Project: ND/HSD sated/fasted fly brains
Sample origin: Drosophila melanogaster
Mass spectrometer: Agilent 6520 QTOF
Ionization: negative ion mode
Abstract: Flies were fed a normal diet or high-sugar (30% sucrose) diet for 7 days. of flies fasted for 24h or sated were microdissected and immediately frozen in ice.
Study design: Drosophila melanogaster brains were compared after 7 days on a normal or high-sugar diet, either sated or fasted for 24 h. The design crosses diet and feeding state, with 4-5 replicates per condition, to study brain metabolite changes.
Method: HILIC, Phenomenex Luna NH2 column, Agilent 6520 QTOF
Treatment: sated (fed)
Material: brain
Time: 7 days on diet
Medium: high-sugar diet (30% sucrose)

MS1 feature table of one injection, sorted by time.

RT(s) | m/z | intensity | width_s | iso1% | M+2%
625 | 210.924 | 1.3e3 | 14 | - | -
625 | 285.100 | 1.2e3 | 44 | - | -
625 | 292.889 | 1.1e3 | 36 | - | -
625 | 193.054 | 1.1e3 | 47 | - | -
625 | 325.016 | 1.0e3 | 24 | - | -
625 | 310.901 | 7.1e2 | 16 | - | -
626 | 176.044 | 1.6e3 | 80 | - | -
626 | 131.082 | 1.5e3 | 23 | - | -
626 | 208.070 | 1.0e3 | 36 | - | -
626 | 890.464 | 8.1e2 | 26 | - | -
626 | 254.902 | 7.6e2 | 13 | - | -
626 | 220.027 | 7.4e2 | 19 | - | -
626 | 184.059 | 6.7e2 | 13 | - | -
626 | 230.919 | 6.4e2 | 10 | - | -
626 | 228.159 | 6.4e2 | 10 | - | -
629 | 875.943 | 1.4e3 | 20 | 83 | -
629 | 877.957 | 1.1e3 | 18 | 53 | -
629 | 235.181 | 7.1e2 | 53 | - | -
629 | 310.896 | 6.8e2 | 11 | - | -
630 | 134.972 | 1.2e3 | 38 | - | -
632 | 118.050 | 1.6e3 | 33 | - | -
632 | 862.937 | 6.6e2 | 18 | 70 | -
632 | 165.020 | 6.5e2 | 4 | - | -
634 | 94.981 | 9.7e2 | 40 | - | -
635 | 880.022 | 1.8e3 | 315 | - | -
635 | 292.888 | 9.9e2 | 10 | - | -
636 | 174.083 | 1.3e3 | 11 | - | -
637 | 155.945 | 1.3e3 | 16 | - | -
637 | 285.100 | 1.3e3 | 8 | - | -
637 | 174.087 | 1.2e3 | 25 | - | -
638 | 292.057 | 1.6e3 | 22 | - | -
638 | 233.044 | 1.1e3 | 40 | - | -
638 | 120.037 | 6.6e2 | 27 | - | -
639 | 174.954 | 1.7e3 | 64 | - | -
639 | 263.036 | 1.0e3 | 10 | - | -
639 | 150.935 | 9.6e2 | 15 | - | -
640 | 258.920 | 1.0e3 | 42 | - | -
640 | 270.879 | 8.9e2 | 12 | - | -
640 | 254.905 | 6.5e2 | 7 | - | -
642 | 132.937 | 1.3e3 | 19 | - | -
642 | 288.978 | 9.2e2 | 13 | - | -
643 | 319.026 | 1.6e3 | 18 | - | -
643 | 263.033 | 1.3e3 | 16 | - | -
643 | 233.924 | 1.2e3 | 49 | - | -
643 | 336.898 | 6.8e2 | 32 | - | -
643 | 788.543 | 6.5e2 | 14 | - | -
643 | 1031.980 | 6.4e2 | 13 | - | -
644 | 329.087 | 1.3e3 | 16 | - | -
645 | 341.013 | 8.7e2 | 18 | - | -
646 | 145.170 | 1.2e3 | 18 | - | -
646 | 227.066 | 1.1e3 | 23 | - | -
646 | 273.011 | 8.6e2 | 10 | - | -
646 | 186.974 | 7.8e2 | 8 | - | -
646 | 335.096 | 7.6e2 | 9 | - | -
647 | 176.928 | 1.1e3 | 40 | - | -
647 | 152.935 | 8.5e2 | 20 | - | -
649 | 203.020 | 1.7e3 | 19 | - | -
649 | 210.921 | 1.7e3 | 32 | - | -
649 | 234.922 | 1.2e3 | 17 | - | -
650 | 171.138 | 1.7e3 | 30 | - | -
650 | 132.935 | 1.5e3 | 46 | - | -
650 | 285.099 | 1.2e3 | 52 | - | -
650 | 98.952 | 1.2e3 | 22 | - | -
650 | 138.941 | 1.2e3 | 68 | - | -
650 | 310.899 | 9.4e2 | 36 | - | -
650 | 992.506 | 9.3e2 | 17 | 101 | -
650 | 126.007 | 8.4e2 | 11 | - | -
650 | 978.989 | 7.5e2 | 22 | - | -
650 | 364.890 | 7.1e2 | 29 | - | -
650 | 223.008 | 6.8e2 | 8 | - | -
650 | 256.234 | 6.3e2 | 15 | - | -
651 | 121.029 | 1.2e3 | 27 | - | -
651 | 177.035 | 8.7e2 | 36 | - | -
651 | 192.901 | 8.6e2 | 62 | - | -
651 | 114.926 | 7.2e2 | 14 | - | -
651 | 336.900 | 7.2e2 | 40 | - | -
651 | 135.970 | 7.2e2 | 19 | - | -
651 | 166.020 | 6.7e2 | 11 | - | -
651 | 254.898 | 6.5e2 | 7 | - | -
652 | 288.908 | 1.3e3 | 18 | - | -
653 | 223.013 | 7.4e2 | 9 | - | -
655 | 249.034 | 1.1e3 | 6 | - | -
655 | 978.494 | 7.7e2 | 21 | 99 | -
658 | 199.171 | 7.2e2 | 7 | - | -
658 | 254.902 | 6.9e2 | 8 | - | -
659 | 292.894 | 1.1e3 | 8 | - | -
662 | 1030.010 | 9.5e2 | 50 | - | -
662 | 352.858 | 6.6e2 | 20 | - | -
665 | 233.922 | 9.7e2 | 11 | - | -
665 | 156.985 | 7.7e2 | 15 | - | -
666 | 208.070 | 8.2e2 | 30 | - | -
667 | 172.061 | 1.3e3 | 21 | - | -
669 | 310.895 | 7.4e2 | 15 | - | -
672 | 132.934 | 1.7e3 | 8 | - | -
672 | 288.908 | 1.1e3 | 16 | - | -
673 | 249.035 | 1.0e3 | 31 | - | -
674 | 210.921 | 1.2e3 | 15 | - | -
674 | 742.540 | 7.4e2 | 20 | - | -
674 | 115.077 | 6.7e2 | 12 | - | -
675 | 156.949 | 1.4e3 | 49 | - | -
